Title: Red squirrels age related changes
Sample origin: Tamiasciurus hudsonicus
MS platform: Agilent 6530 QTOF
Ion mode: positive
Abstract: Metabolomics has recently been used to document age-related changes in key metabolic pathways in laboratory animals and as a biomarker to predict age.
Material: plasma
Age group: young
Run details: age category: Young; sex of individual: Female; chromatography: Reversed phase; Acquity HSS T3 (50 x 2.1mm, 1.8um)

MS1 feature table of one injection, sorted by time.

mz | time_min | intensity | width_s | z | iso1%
778.461 | 22.56 | 3.7e3 | 13 | 1 | 51
370.352 | 22.56 | 3.5e3 | 13 | - | -
810.473 | 22.56 | 3.2e3 | 4 | - | -
618.373 | 22.56 | 2.9e3 | 8 | - | -
185.111 | 22.56 | 2.6e3 | 5 | - | -
720.442 | 22.57 | 1.1e4 | 8 | 1 | 39
750.453 | 22.57 | 9.5e3 | 8 | 1 | 46
772.452 | 22.57 | 6.6e3 | 10 | 1 | 50
818.481 | 22.57 | 6.0e3 | 5 | - | -
764.459 | 22.57 | 5.9e3 | 8 | 1 | 48
597.347 | 22.57 | 5.9e3 | 8 | 1 | 41
742.429 | 22.57 | 5.6e3 | 10 | 1 | 56
710.401 | 22.57 | 5.4e3 | 2 | 1 | 53
786.457 | 22.57 | 5.2e3 | 10 | 1 | 54
794.472 | 22.57 | 4.6e3 | 6 | 1 | 50
367.698 | 22.57 | 4.6e3 | 3 | - | -
738.436 | 22.57 | 4.2e3 | 6 | 1 | 54
820.490 | 22.57 | 4.1e3 | 11 | - | -
812.473 | 22.57 | 3.8e3 | 6 | 1 | 57
769.450 | 22.57 | 3.8e3 | 13 | - | -
819.473 | 22.57 | 3.0e3 | 7 | - | -
442.743 | 22.57 | 2.5e3 | 9 | - | -
602.376 | 22.57 | 2.4e3 | 4 | - | -
838.509 | 22.57 | 2.1e3 | 4 | - | -
737.446 | 22.57 | 2.1e3 | 7 | - | -
744.442 | 22.58 | 1.1e4 | 11 | 1 | 39
305.245 | 22.58 | 1.0e4 | 11 | 1 | 24
804.471 | 22.58 | 8.2e3 | 8 | - | -
722.450 | 22.58 | 7.5e3 | 9 | - | -
647.411 | 22.58 | 6.8e3 | 4 | - | -
788.467 | 22.58 | 6.4e3 | 12 | 1 | 54
634.407 | 22.58 | 6.0e3 | 5 | - | -
159.094 | 22.58 | 5.9e3 | 4 | - | -
261.220 | 22.58 | 5.6e3 | 3 | - | -
580.396 | 22.58 | 5.3e3 | 3 | - | -
333.152 | 22.58 | 4.8e3 | 2 | - | -
726.428 | 22.58 | 4.7e3 | 12 | - | -
880.741 | 22.58 | 4.7e3 | 13 | - | -
421.287 | 22.58 | 3.5e3 | 3 | - | -
595.392 | 22.58 | 3.1e3 | 3 | - | -
376.688 | 22.58 | 2.5e3 | 3 | - | -
905.754 | 22.58 | 2.3e3 | 11 | - | -
793.462 | 22.58 | 2.3e3 | 8 | - | -
635.402 | 22.58 | 2.3e3 | 10 | - | -
817.504 | 22.58 | 2.2e3 | 3 | - | -
897.537 | 22.58 | 2.1e3 | 13 | - | -
671.574 | 22.59 | 9.5e3 | 13 | - | -
311.256 | 22.59 | 8.3e3 | 4 | 1 | 21
782.465 | 22.59 | 6.1e3 | 9 | - | -
776.455 | 22.59 | 4.6e3 | 6 | 1 | 64
918.532 | 22.59 | 3.7e3 | 12 | - | -
791.473 | 22.59 | 3.6e3 | 11 | - | -
427.387 | 22.59 | 3.3e3 | 2 | - | -
932.526 | 22.59 | 3.1e3 | 10 | 1 | 61
319.226 | 22.59 | 3.0e3 | 2 | - | -
922.535 | 22.59 | 2.8e3 | 12 | - | -
757.440 | 22.59 | 2.7e3 | 15 | - | -
917.528 | 22.59 | 2.6e3 | 15 | - | -
889.543 | 22.59 | 2.5e3 | 9 | - | -
936.535 | 22.59 | 2.1e3 | 13 | - | -
853.714 | 22.59 | 2.1e3 | 11 | - | -
323.225 | 22.60 | 1.2e4 | 3 | - | -
754.446 | 22.60 | 5.2e3 | 9 | - | -
633.388 | 22.60 | 2.8e3 | 11 | - | -
598.346 | 22.60 | 2.4e3 | 4 | - | -
859.514 | 22.60 | 2.4e3 | 6 | - | -
355.282 | 22.61 | 1.0e4 | 3 | - | -
748.458 | 22.61 | 1.0e4 | 9 | 1 | 45
833.564 | 22.61 | 7.4e3 | 5 | - | -
762.452 | 22.61 | 5.8e3 | 11 | 1 | 51
335.255 | 22.61 | 5.3e3 | 5 | - | -
363.254 | 22.61 | 4.6e3 | 4 | - | -
435.759 | 22.61 | 4.4e3 | 6 | - | -
723.440 | 22.61 | 3.0e3 | 2 | - | -
543.338 | 22.61 | 2.7e3 | 2 | - | -
475.327 | 22.61 | 2.5e3 | 5 | - | -
623.399 | 22.61 | 2.4e3 | 3 | - | -
436.269 | 22.61 | 2.4e3 | 5 | - | -
144.970 | 22.61 | 2.3e3 | 10 | - | -
843.496 | 22.61 | 2.1e3 | 6 | - | -
686.410 | 22.61 | 1.2e4 | 4 | - | -
756.441 | 22.61 | 5.4e3 | 13 | - | -
482.332 | 22.61 | 5.3e3 | 2 | - | -
311.158 | 22.61 | 4.6e3 | 4 | - | -
836.522 | 22.61 | 3.7e3 | 6 | - | -
536.370 | 22.61 | 3.5e3 | 3 | - | -
724.443 | 22.61 | 2.8e3 | 6 | - | -
188.979 | 22.61 | 2.7e3 | 25 | - | -
907.527 | 22.61 | 2.2e3 | 18 | - | -
615.362 | 22.61 | 2.1e3 | 3 | - | -
360.709 | 22.62 | 8.2e3 | 4 | 2 | 41
672.573 | 22.62 | 6.8e3 | 13 | 1 | 41
914.525 | 22.62 | 3.8e3 | 9 | - | -
344.694 | 22.62 | 3.8e3 | 3 | - | -
881.541 | 22.62 | 3.2e3 | 12 | - | -
703.428 | 22.62 | 3.2e3 | 4 | - | -
728.429 | 22.62 | 3.1e3 | 4 | - | -
838.520 | 22.62 | 2.7e3 | 5 | - | -
400.310 | 22.62 | 2.6e3 | 2 | - | -
361.703 | 22.62 | 2.3e3 | 3 | - | -
